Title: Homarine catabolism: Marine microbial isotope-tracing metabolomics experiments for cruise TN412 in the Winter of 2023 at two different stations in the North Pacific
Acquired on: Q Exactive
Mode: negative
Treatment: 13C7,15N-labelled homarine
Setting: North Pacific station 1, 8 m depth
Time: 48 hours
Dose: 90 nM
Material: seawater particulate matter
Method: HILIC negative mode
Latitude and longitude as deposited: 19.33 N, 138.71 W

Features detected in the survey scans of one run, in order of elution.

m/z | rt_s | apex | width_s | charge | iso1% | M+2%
141.001 | 1098 | 1.0e5 | 24 | - | - | -
112.984 | 1098 | 7.8e4 | 17 | - | - | -
122.035 | 1098 | 4.9e4 | 10 | - | - | -
82.960 | 1098 | 3.9e4 | 15 | - | - | -
284.268 | 1099 | 3.8e4 | 26 | - | - | -
123.901 | 1100 | 4.3e4 | 15 | - | - | -
300.979 | 1100 | 4.1e4 | 28 | - | - | -
144.975 | 1100 | 3.8e4 | 25 | - | - | -
110.939 | 1101 | 5.6e4 | 22 | - | - | -
71.013 | 1101 | 3.9e4 | 15 | - | - | -
102.055 | 1102 | 4.2e4 | 72 | - | - | -
151.039 | 1102 | 3.4e4 | 20 | - | - | -
254.919 | 1103 | 1.2e5 | 126 | - | - | -
157.086 | 1103 | 2.9e4 | 12 | - | - | -
337.906 | 1104 | 5.8e4 | 25 | - | - | -
114.934 | 1104 | 3.1e4 | 23 | - | - | -
103.998 | 1105 | 2.9e4 | 6 | - | - | -
283.629 | 1106 | 3.8e4 | 24 | - | - | -
254.944 | 1106 | 3.2e4 | 12 | - | - | -
98.966 | 1108 | 7.6e4 | 31 | - | - | -
110.035 | 1108 | 4.3e4 | 11 | - | - | -
131.035 | 1108 | 3.4e4 | 13 | - | - | -
96.996 | 1108 | 3.3e4 | 21 | - | - | -
95.024 | 1108 | 3.1e4 | 7 | - | - | -
294.904 | 1109 | 3.9e4 | 8 | - | - | -
290.902 | 1110 | 2.7e4 | 9 | - | - | -
152.983 | 1111 | 4.4e4 | 41 | - | - | -
136.948 | 1113 | 4.0e4 | 45 | - | - | -
118.040 | 1114 | 4.5e4 | 18 | - | - | -
214.081 | 1115 | 1.6e5 | 15 | - | - | -
139.937 | 1115 | 5.9e4 | 9 | - | - | -
234.945 | 1115 | 5.4e4 | 96 | - | - | -
122.035 | 1116 | 4.1e4 | 8 | - | - | -
234.957 | 1116 | 3.6e4 | 20 | - | - | -
109.040 | 1117 | 1.9e5 | 8 | - | - | -
107.035 | 1117 | 1.2e5 | 13 | - | - | -
92.024 | 1117 | 9.0e4 | 6 | - | - | -
68.013 | 1117 | 8.6e4 | 13 | - | - | -
163.062 | 1117 | 5.1e4 | 8 | - | - | -
82.029 | 1117 | 5.1e4 | 17 | - | - | -
134.035 | 1117 | 4.5e4 | 14 | - | - | -
82.040 | 1117 | 4.4e4 | 20 | - | - | -
90.009 | 1117 | 4.0e4 | 5 | - | - | -
95.024 | 1117 | 4.0e4 | 6 | - | - | -
148.051 | 1117 | 3.7e4 | 12 | - | - | -
120.056 | 1117 | 3.5e4 | 19 | - | - | -
93.008 | 1117 | 3.5e4 | 13 | - | - | -
61.027 | 1118 | 7.6e4 | 25 | - | - | -
114.019 | 1118 | 2.8e4 | 7 | - | - | -
98.955 | 1118 | 2.4e4 | 7 | - | - | -
151.039 | 1119 | 4.4e4 | 20 | - | - | -
337.906 | 1120 | 4.9e4 | 24 | - | - | -
80.916 | 1120 | 4.3e4 | 63 | - | - | -
146.024 | 1120 | 3.9e4 | 24 | - | - | -
61.017 | 1121 | 1.1e5 | 13 | - | - | -
180.958 | 1121 | 4.6e4 | 15 | - | - | -
115.003 | 1121 | 2.5e4 | 6 | - | - | -
224.930 | 1122 | 4.0e4 | 26 | - | - | -
227.058 | 1123 | 3.3e4 | 9 | - | - | -
376.861 | 1123 | 3.2e4 | 26 | - | - | -
186.933 | 1124 | 6.1e4 | 31 | - | - | -
61.115 | 1124 | 2.1e5 | 41 | - | - | -
61.027 | 1124 | 8.0e4 | 24 | - | - | -
254.944 | 1124 | 3.3e4 | 15 | - | - | -
194.952 | 1125 | 1.4e5 | 129 | - | - | -
184.937 | 1125 | 1.4e5 | 34 | - | - | -
212.876 | 1125 | 4.6e4 | 37 | - | - | -
178.975 | 1125 | 2.6e4 | 7 | - | - | -
112.998 | 1126 | 4.5e4 | 14 | - | - | -
292.917 | 1126 | 4.0e4 | 14 | - | - | -
140.965 | 1127 | 5.8e4 | 12 | - | - | -
82.960 | 1127 | 4.0e4 | 12 | - | - | -
336.868 | 1127 | 3.2e4 | 10 | - | - | -
284.268 | 1128 | 3.7e4 | 14 | - | - | -
226.903 | 1128 | 3.2e4 | 31 | - | - | -
214.082 | 1129 | 1.6e5 | 10 | - | - | -
61.004 | 1129 | 8.8e4 | 13 | - | - | -
157.011 | 1129 | 5.9e4 | 21 | - | - | -
121.051 | 1129 | 5.5e4 | 36 | - | - | -
95.024 | 1129 | 4.2e4 | 7 | - | - | -
210.059 | 1130 | 1.1e5 | 37 | - | - | -
170.028 | 1133 | 4.3e4 | 12 | - | - | -
114.019 | 1133 | 2.6e4 | 7 | - | - | -
92.049 | 1134 | 1.4e5 | 415 | - | - | -
260.937 | 1134 | 4.4e4 | 42 | - | - | -
123.901 | 1134 | 3.5e4 | 23 | - | - | -
180.958 | 1135 | 3.6e4 | 7 | - | - | -
169.098 | 1136 | 3.7e4 | 17 | - | - | -
98.955 | 1136 | 3.1e4 | 7 | - | - | -
71.013 | 1137 | 5.2e4 | 47 | - | - | -
146.024 | 1137 | 3.9e4 | 42 | - | - | -
131.035 | 1137 | 3.7e4 | 10 | - | - | -
96.008 | 1137 | 3.5e4 | 5 | - | - | -
114.934 | 1137 | 3.1e4 | 11 | - | - | -
107.035 | 1138 | 1.5e5 | 8 | - | - | -
132.056 | 1138 | 1.0e5 | 11 | - | - | -
61.036 | 1138 | 8.5e4 | 39 | - | - | -
145.051 | 1138 | 6.0e4 | 30 | - | - | -
105.045 | 1138 | 5.7e4 | 11 | - | - | -
137.035 | 1138 | 2.4e4 | 8 | - | - | -
61.027 | 1139 | 9.9e4 | 7 | - | - | -
228.070 | 1139 | 5.1e4 | 70 | - | - | -
144.975 | 1139 | 3.0e4 | 6 | - | - | -
165.040 | 1139 | 4.3e4 | 10 | - | - | -
143.070 | 1139 | 4.2e4 | 105 | - | - | -
190.942 | 1139 | 4.0e4 | 38 | - | - | -
124.055 | 1141 | 3.4e4 | 7 | - | - | -
107.024 | 1141 | 3.4e4 | 9 | - | - | -
211.277 | 1142 | 4.3e4 | 75 | - | - | -
358.850 | 1145 | 4.2e4 | 16 | - | - | -
184.007 | 1146 | 8.5e4 | 69 | - | - | -
322.848 | 1146 | 7.3e4 | 12 | - | - | -
78.918 | 1146 | 4.1e4 | 35 | - | - | -
95.979 | 1146 | 3.5e4 | 37 | - | - | -
320.853 | 1147 | 2.1e5 | 15 | - | - | -
546.713 | 1147 | 7.8e4 | 8 | - | - | -
240.896 | 1147 | 5.1e4 | 14 | - | - | -
93.008 | 1147 | 4.2e4 | 19 | - | - | -
388.820 | 1147 | 3.9e4 | 9 | - | - | -
80.916 | 1147 | 3.9e4 | 24 | - | - | -
382.800 | 1147 | 3.7e4 | 8 | - | - | -
261.862 | 1148 | 1.4e5 | 8 | - | - | -
250.871 | 1148 | 1.2e5 | 8 | - | - | -
129.091 | 1148 | 1.0e5 | 30 | - | - | -
337.906 | 1148 | 5.1e4 | 29 | - | - | -
268.856 | 1148 | 5.0e4 | 10 | - | - | -
194.906 | 1148 | 3.7e4 | 8 | - | - | -
294.849 | 1148 | 3.6e4 | 8 | - | - | -
78.958 | 1149 | 1.9e5 | 12 | - | - | -
61.017 | 1149 | 1.1e5 | 21 | - | - | -
360.846 | 1149 | 1.1e5 | 16 | - | - | -
500.773 | 1149 | 8.4e4 | 7 | - | - | -
403.793 | 1149 | 5.7e4 | 7 | - | - | -
134.035 | 1149 | 4.4e4 | 6 | - | - | -
163.062 | 1149 | 3.6e4 | 17 | - | - | -
112.936 | 1149 | 2.6e4 | 8 | - | - | -
152.983 | 1149 | 2.5e4 | 6 | - | - | -
478.791 | 1150 | 7.8e4 | 10 | - | - | -
524.731 | 1150 | 5.7e4 | 9 | - | - | -
316.832 | 1150 | 4.7e4 | 14 | - | - | -
130.040 | 1150 | 4.4e4 | 8 | - | - | -
123.055 | 1150 | 4.0e4 | 6 | - | - | -
414.785 | 1151 | 6.1e4 | 6 | - | - | -
380.833 | 1151 | 4.0e4 | 9 | - | - | -
151.039 | 1152 | 3.5e4 | 30 | - | - | -
81.045 | 1153 | 4.9e4 | 8 | - | - | -
72.008 | 1153 | 3.8e4 | 8 | - | - | -
283.629 | 1155 | 4.0e4 | 20 | - | - | -
144.975 | 1155 | 3.8e4 | 29 | - | - | -
95.979 | 1155 | 3.2e4 | 18 | - | - | -
114.934 | 1155 | 3.9e4 | 25 | - | - | -
328.925 | 1156 | 4.8e4 | 58 | - | - | -
115.003 | 1156 | 3.1e4 | 17 | - | - | -
199.170 | 1157 | 4.2e4 | 63 | - | - | -
61.027 | 1158 | 7.2e4 | 10 | - | - | -
122.035 | 1158 | 5.2e4 | 17 | - | - | -
354.878 | 1158 | 2.8e4 | 8 | - | - | -
90.009 | 1159 | 3.1e4 | 11 | - | - | -
148.051 | 1160 | 3.8e4 | 31 | - | - | -
136.948 | 1162 | 2.6e4 | 8 | - | - | -
141.001 | 1163 | 1.1e5 | 75 | - | - | -
228.070 | 1163 | 4.2e4 | 32 | - | - | -
254.919 | 1164 | 1.1e5 | 118 | - | - | -
61.027 | 1164 | 8.1e4 | 20 | - | - | -
276.901 | 1164 | 4.8e4 | 42 | - | - | -
123.901 | 1164 | 3.1e4 | 7 | - | - | -
165.019 | 1165 | 2.6e4 | 10 | - | - | -
211.278 | 1166 | 3.7e4 | 14 | - | - | -
158.934 | 1166 | 3.0e4 | 20 | - | - | -
140.965 | 1167 | 4.2e4 | 16 | - | - | -
190.942 | 1167 | 2.6e4 | 7 | - | - | -
214.081 | 1168 | 1.6e5 | 34 | - | - | -
262.908 | 1168 | 2.8e4 | 13 | - | - | -
80.916 | 1169 | 4.3e4 | 20 | - | - | -
180.958 | 1170 | 3.8e4 | 25 | - | - | -
173.104 | 1172 | 7.0e4 | 23 | - | - | -
171.102 | 1172 | 2.3e4 | 11 | - | - | -
199.170 | 1172 | 3.5e4 | 42 | - | - | -
87.019 | 1172 | 2.9e4 | 10 | - | - | -
131.035 | 1175 | 5.5e4 | 9 | - | - | -
152.983 | 1175 | 4.2e4 | 29 | - | - | -
123.055 | 1175 | 4.1e4 | 22 | - | - | -
107.035 | 1176 | 1.6e5 | 8 | - | - | -
95.024 | 1176 | 4.7e4 | 33 | - | - | -
107.024 | 1176 | 3.8e4 | 10 | - | - | -
150.066 | 1177 | 4.6e4 | 5 | - | - | -
157.051 | 1177 | 2.9e4 | 4 | - | - | -
228.941 | 1177 | 2.5e4 | 5 | - | - | -
148.112 | 1178 | 3.4e4 | 6 | - | - | -
146.024 | 1179 | 4.1e4 | 7 | - | - | -
140.965 | 1179 | 3.1e4 | 12 | - | - | -
71.013 | 1180 | 4.7e4 | 9 | - | - | -
216.934 | 1180 | 3.2e4 | 9 | - | - | -
61.115 | 1181 | 1.9e5 | 35 | - | - | -
283.629 | 1181 | 4.2e4 | 13 | - | - | -
214.081 | 1182 | 1.2e5 | 11 | - | - | -
95.979 | 1182 | 3.6e4 | 19 | - | - | -
78.918 | 1182 | 3.0e4 | 8 | - | - | -
96.996 | 1182 | 2.8e4 | 17 | - | - | -
340.840 | 1183 | 4.2e4 | 10 | - | - | -
